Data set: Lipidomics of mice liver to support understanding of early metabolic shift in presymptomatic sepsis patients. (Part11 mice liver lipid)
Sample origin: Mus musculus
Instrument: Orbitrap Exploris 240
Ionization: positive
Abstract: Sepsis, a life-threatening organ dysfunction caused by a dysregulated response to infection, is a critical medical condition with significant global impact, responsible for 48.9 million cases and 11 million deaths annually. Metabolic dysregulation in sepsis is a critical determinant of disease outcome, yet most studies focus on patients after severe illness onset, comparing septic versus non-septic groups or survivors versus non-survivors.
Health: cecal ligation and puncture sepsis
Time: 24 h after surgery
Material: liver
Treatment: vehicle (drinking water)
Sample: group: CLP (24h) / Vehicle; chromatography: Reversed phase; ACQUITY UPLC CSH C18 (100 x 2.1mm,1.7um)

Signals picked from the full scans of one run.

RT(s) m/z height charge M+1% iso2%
566 846.541 3.3e5 - - -
566 512.416 2.7e5 - - -
566 627.438 2.7e5 - - -
566 686.551 2.6e5 - - -
567 730.539 1.8e6 1 48 -
567 902.514 4.6e5 - - -
567 813.551 4.4e5 2 138 -
567 974.497 3.6e5 - - -
567 980.514 3.1e5 - - -
567 1193.843 2.9e5 - - -
567 835.221 2.4e5 - - -
568 779.559 1.2e6 1 48 -
568 771.575 1.1e6 2 83 -
568 399.770 8.4e5 2 69 -
568 833.673 6.1e5 1 44 -
568 944.539 3.9e5 - - -
568 1162.860 3.2e5 - - -
568 896.498 3.2e5 - - -
568 1151.364 3.0e5 2 102 -
568 732.022 2.5e5 - - -
568 893.213 2.5e5 - - -
568 841.528 2.4e5 - - -
568 866.527 2.4e5 - - -
568 763.640 2.3e5 - - -
568 867.543 6.5e5 - - -
568 834.511 3.8e5 - - -
568 741.194 2.1e5 - - -
569 929.247 3.9e5 - - -
569 918.547 3.6e5 1 70 -
569 842.527 3.5e5 - - -
569 815.561 3.5e5 - - -
569 697.561 3.0e5 - - -
569 828.557 2.9e5 - - -
569 852.564 2.7e5 - - -
569 1185.352 2.6e5 2 155 -
569 344.228 2.3e5 - - -
569 707.474 2.3e5 - - -
570 844.537 1.7e6 1 57 -
570 850.556 1.3e6 - - -
570 783.067 1.0e6 - - -
570 780.062 1.0e6 - - -
570 912.527 8.7e5 - - -
570 772.582 8.2e5 - - -
570 785.580 6.9e5 - - -
570 757.621 3.9e5 - - -
570 814.554 3.8e5 - - -
570 875.343 3.4e5 1 86 -
570 464.749 3.3e5 - - -
570 874.343 3.2e5 - - -
570 765.598 2.9e5 - - -
570 438.379 2.6e5 - - -
570 528.411 2.4e5 - - -
570 926.252 8.5e5 - - -
570 916.547 7.4e5 - - -
570 203.081 5.0e5 - - -
570 783.638 3.8e5 1 71 -
570 983.311 3.3e5 - - -
570 891.211 3.1e5 1 79 -
570 350.254 2.6e5 - - -
570 850.304 2.6e5 - - -
570 804.622 2.5e5 - - -
571 847.310 1.0e6 1 77 -
571 927.249 8.5e5 - - -
571 820.587 7.4e5 - - -
571 840.527 5.2e5 - - -
571 864.265 2.9e5 - - -
571 614.179 2.8e5 - - -
571 258.098 2.8e5 - - -
571 752.561 2.7e5 - - -
571 228.105 2.3e5 - - -
571 614.484 1.9e5 - - -
572 913.528 3.9e5 - - -
572 899.182 2.9e5 - - -
572 801.160 2.8e5 - - -
572 239.149 2.2e5 - - -
572 846.310 1.2e6 - - -
572 984.311 3.2e5 - - -
573 632.524 1.2e6 1 39 -
573 928.250 7.8e5 - - -
573 954.282 6.0e5 1 77 65
573 924.217 5.1e5 1 42 -
573 660.556 4.6e5 1 44 -
573 982.311 4.0e5 - - -
573 849.311 4.0e5 - - -
573 1044.201 2.4e5 - - -
573 238.099 2.0e5 - - -
573 1046.203 1.9e5 - - -
573 600.467 1.8e5 - - -
573 716.436 1.7e5 - - -
573 923.219 4.5e5 - - -
573 350.893 2.2e5 - - -
573 690.265 2.0e5 - - -
574 613.184 6.0e5 - - -
574 625.479 1.7e5 - - -
575 674.571 1.9e5 - - -
575 288.922 2.6e5 - - -
575 862.633 1.7e5 - - -
576 637.480 8.1e5 1 48 -
576 663.495 3.2e5 - - -
576 282.905 3.2e5 - - -
576 1001.270 2.2e5 - - -
576 686.571 2.0e5 - - -
576 1000.268 1.8e5 - - -
577 1045.203 2.2e5 - - -
577 587.464 2.2e5 - - -
577 468.390 2.1e5 - - -
578 653.453 7.9e5 1 57 18
578 1225.009 7.1e5 1 85 51
578 597.595 6.4e5 1 49 -
578 596.573 5.9e5 - - -
578 679.471 3.5e5 1 55 -
578 1174.994 2.3e5 - - -
578 757.557 2.1e5 - - -
579 1320.081 3.5e5 1 87 -
579 582.556 3.4e5 - - -
579 1113.990 2.6e5 1 72 -
579 898.489 6.4e5 - - -
579 658.540 4.7e5 1 58 -
579 1076.030 2.8e5 1 73 -
580 790.559 3.6e5 - - -
581 768.554 9.5e5 1 52 -
581 756.552 4.3e5 - - -
581 865.640 1.4e6 - - -
581 203.086 1.1e6 - - -
581 821.592 1.0e6 1 58 -
581 424.778 6.1e5 - - -
581 917.557 5.7e5 - - -
581 452.394 2.3e5 - - -
581 736.539 2.0e5 - - -
582 1370.095 1.1e6 1 86 43
582 820.549 8.7e5 2 113 -
582 833.087 8.0e5 - - -
582 899.494 5.8e5 - - -
582 1216.826 5.7e5 - - -
582 1104.171 5.2e5 1 92 -
582 837.522 4.3e5 - - -
582 770.605 3.4e5 - - -
583 830.502 1.5e6 - - -
583 900.570 8.8e5 1 45 -
583 824.555 8.6e5 - - -
583 202.653 6.7e5 - - -
583 1228.851 5.5e5 - - -
583 832.045 4.8e5 - - -
583 651.533 4.1e5 - - -
583 790.612 3.5e5 - - -
583 877.508 3.1e5 - - -
583 770.560 2.7e5 - - -
583 1227.812 2.4e5 - - -
583 807.572 6.4e5 - - -
583 812.027 5.5e5 - - -
583 966.561 5.4e5 1 62 -
583 786.696 5.4e5 - - -
583 1225.347 4.4e5 2 100 -
583 1218.361 2.8e5 - - -
583 283.175 2.0e5 - - -
584 866.645 8.9e5 1 35 -
584 895.557 6.3e5 - - -
584 1236.836 5.0e5 - - -
584 813.558 2.6e5 - - -
584 556.442 1.8e5 - - -
585 809.586 1.9e6 - - -
585 831.505 8.1e5 1 35 -
585 876.504 7.8e5 - - -
585 203.081 6.9e5 - - -
585 811.733 6.0e5 - - -
585 829.575 5.3e5 2 99 -
585 1217.331 4.8e5 - - -
585 868.654 4.4e5 1 71 -
585 202.904 3.6e5 - - -
585 425.280 3.6e5 - - -
585 892.542 3.4e5 - - -
585 860.523 3.3e5 - - -
585 1226.874 3.0e5 - - -
585 850.564 1.2e6 - - -
585 822.091 5.5e5 - - -
585 202.647 3.0e5 - - -
586 811.681 1.2e6 - - -
586 806.570 9.7e5 - - -
586 924.269 6.4e5 1 82 -
586 785.588 4.1e5 - - -
586 440.358 1.9e5 - - -
587 894.555 9.6e5 - - -
587 883.688 5.0e5 - - -
587 994.559 4.8e5 1 80 -
587 918.561 3.6e5 - - -
587 688.497 2.5e5 - - -
587 848.477 2.0e5 - - -
587 514.395 1.8e5 - - -
587 825.557 5.4e5 - - -
587 890.538 3.9e5 - - -
587 526.432 3.8e5 - - -
588 874.570 2.5e5 - - -
588 304.300 2.4e5 - - -
588 967.480 2.0e5 - - -
588 927.271 1.9e5 - - -
589 371.241 7.1e5 - - -
589 388.254 1.9e5 - - -
589 468.389 1.8e5 - - -
589 879.158 1.8e5 - - -
589 424.364 1.7e5 - - -
589 858.599 9.8e5 1 60 19
589 915.117 4.6e5 1 86 -
589 470.369 1.9e5 - - -
589 866.477 1.6e5 - - -
590 818.568 1.3e6 1 47 -
590 708.556 6.6e5 - - -
590 890.280 4.2e5 - - -
590 222.112 2.4e5 - - -
591 922.217 1.9e6 1 85 75
591 713.513 5.5e5 1 62 12
591 729.484 5.1e5 1 54 -
591 736.586 2.8e5 - - -
591 892.284 2.7e5 1 63 -
591 686.572 2.6e5 - - -
591 899.137 2.3e5 1 86 86
591 936.232 7.7e5 1 76 75
591 950.248 7.5e5 - - -
591 951.251 7.3e5 1 87 47
591 663.496 4.6e5 1 43 -
591 679.471 4.1e5 - - -
591 917.115 3.6e5 1 50 -
591 638.484 2.0e5 - - -
592 1151.940 4.2e5 1 62 30
592 1044.202 3.6e5 - - -
592 547.472 2.0e5 - - -
592 438.379 1.9e5 - - -
592 239.149 1.7e5 - - -
593 227.450 5.0e5 - - -
593 660.553 2.2e5 - - -
593 610.541 1.5e6 1 39 10
593 659.545 2.0e5 - - -
594 624.557 6.7e5 1 41 12
594 589.471 3.8e5 - - -
594 1045.204 3.3e5 1 91 71
595 350.892 2.7e5 - - -
595 232.928 1.7e5 - - -
596 282.905 3.0e5 - - -
596 214.918 2.5e5 - - -
596 815.214 1.7e5 - - -
597 638.571 1.7e5 1 48 -
599 288.922 2.7e5 - - -
600 732.553 2.6e5 - - -
602 649.479 1.7e5 - - -
603 848.614 7.5e5 - - -
603 701.410 3.4e5 - - -
604 733.620 1.0e6 1 69 24
604 564.534 3.1e5 - - -
604 572.438 2.6e5 - - -
604 938.538 9.2e5 1 72 -
604 945.574 7.9e5 - - -
604 477.756 4.6e5 - - -
604 894.564 3.9e5 - - -
605 848.557 4.2e5 - - -
606 942.559 1.5e6 1 57 42
606 1201.378 1.5e6 - - -
606 1233.364 1.2e6 - - -
606 866.543 9.3e5 1 41 78
606 818.607 8.5e5 - - -
606 1248.370 7.6e5 - - -
606 907.556 7.4e5 - - -
606 844.652 7.3e5 1 78 -
606 855.574 5.7e5 - - -
606 849.619 4.6e5 - - -
606 860.696 4.2e5 - - -
606 1198.374 1.4e6 2 122 -
606 827.564 6.2e5 - - -
606 1267.365 6.0e5 - - -
606 873.561 6.0e5 2 119 -
606 841.579 5.4e5 2 94 -
607 970.556 1.2e6 1 56 -
607 1241.351 7.7e5 - - -
607 893.558 7.4e5 - - -
607 1263.353 6.7e5 2 82 -
607 794.606 5.0e5 - - -
607 1239.360 4.6e5 2 142 -
607 835.555 4.2e5 - - -
607 784.587 3.9e5 - - -
608 1224.376 2.0e6 2 148 -
608 1201.880 1.6e6 2 88 -
608 839.569 1.3e6 2 112 -
608 892.545 7.0e5 - - -
608 859.691 6.6e5 - - -
608 1233.870 6.0e5 - - -
608 770.559 5.9e5 - - -
608 1020.537 4.8e5 - - -
608 748.587 4.7e5 - - -
608 834.552 3.9e5 - - -
608 1190.389 1.9e6 2 148 -
608 203.086 1.8e6 - - -
608 719.540 1.5e6 - - -
608 1232.363 9.8e5 2 115 -
608 1199.876 9.4e5 - - -
608 854.577 5.6e5 - - -
608 922.515 5.6e5 - - -
608 819.607 5.0e5 - - -
608 227.449 4.0e5 - - -
608 1013.264 3.8e5 - - -
609 985.234 2.1e6 1 85 54
609 412.778 1.6e6 2 40 -
609 906.548 7.4e5 - - -
610 872.559 5.9e5 - - -
610 203.081 1.0e6 - - -
610 791.616 7.9e5 - - -
610 807.577 5.7e5 - - -
610 835.058 4.7e5 - - -
611 984.234 1.9e6 - - -
611 641.515 8.1e5 - - -
611 782.568 5.6e5 - - -
611 1014.264 4.4e5 - - -
612 661.550 6.9e5 - - -
612 708.556 5.4e5 1 51 -
612 720.546 5.3e5 - - -
612 830.641 3.4e5 - - -
612 794.559 2.3e5 - - -
612 1399.072 1.0e6 1 95 -
612 928.530 3.8e5 - - -
613 1012.266 3.8e5 - - -
613 860.523 3.8e5 - - -
613 666.505 3.7e5 - - -
613 304.300 2.9e5 - - -
613 740.517 2.4e5 - - -
614 688.580 9.8e5 1 22 -
614 337.274 7.9e5 - - -
614 715.607 3.8e5 - - -
614 311.259 3.2e5 - - -
614 672.555 3.1e5 - - -
614 713.513 2.8e5 - - -
614 729.485 2.8e5 - - -
614 887.540 2.5e5 - - -
614 214.918 2.4e5 - - -
614 239.149 1.8e5 - - -
615 1253.988 1.2e6 1 69 36
615 1304.006 7.1e5 1 76 40
615 725.465 3.4e5 - - -
616 582.509 4.7e5 - - -
617 1101.265 4.1e5 1 98 74
617 1100.267 3.6e5 - - -
617 1072.232 2.6e5 1 93 92
617 699.566 2.6e5 - - -
617 757.554 2.2e5 - - -
617 635.538 2.1e5 - - -
618 1044.202 1.8e6 1 95 93
618 587.465 4.9e5 1 31 -
618 664.584 3.2e5 1 54 -
618 603.439 3.0e5 - - -
618 282.905 3.5e5 - - -
619 350.893 2.4e5 - - -
620 288.922 2.7e5 - - -
623 803.284 4.2e5 - - -
623 632.525 2.8e5 - - -
623 512.416 1.9e5 - - -
623 361.366 1.8e5 - - -
623 283.175 1.6e5 - - -
623 802.284 5.0e5 - - -
623 855.149 4.1e5 - - -
623 637.481 3.8e5 - - -
623 860.236 3.4e5 - - -
623 864.462 2.6e5 - - -
623 508.582 2.6e5 - - -
623 1104.169 2.6e5 1 103 -
623 653.454 2.2e5 - - -
623 982.311 2.1e5 - - -
623 537.536 1.8e5 - - -
624 371.240 9.5e5 - - -
624 876.267 8.2e5 1 79 69
624 927.249 1.9e5 - - -
624 354.285 1.7e5 - - -
625 875.492 4.9e5 - - -
625 857.148 2.8e5 - - -
625 904.469 2.5e5 - - -
625 1004.443 2.5e5 - - -
625 814.525 1.9e5 - - -
625 726.604 1.1e6 1 53 23
625 819.191 1.1e6 - - -
625 651.574 7.0e5 - - -
625 891.282 3.6e5 1 82 53
625 780.249 1.9e5 - - -
625 657.488 1.7e5 - - -
626 817.192 1.4e6 - - -
626 746.625 9.7e5 - - -
626 840.215 6.1e5 - - -
626 936.459 5.4e5 - - -
626 870.599 3.6e5 - - -
626 783.574 3.2e5 - - -
626 368.425 2.5e5 - - -
626 484.384 1.8e5 - - -
627 1280.002 5.5e5 1 91 -
627 856.148 2.9e5 - - -
627 824.474 2.5e5 - - -
627 372.244 2.3e5 - - -
627 710.574 2.3e5 - - -
627 711.570 1.9e5 - - -
627 631.457 1.8e6 1 33 -
627 792.543 1.5e6 - - -
627 818.194 1.3e6 - - -
627 788.029 1.2e6 2 72 -
627 718.575 1.0e6 1 39 -
627 1172.305 7.0e5 - - -
627 820.193 6.1e5 - - -
627 592.502 4.0e5 - - -
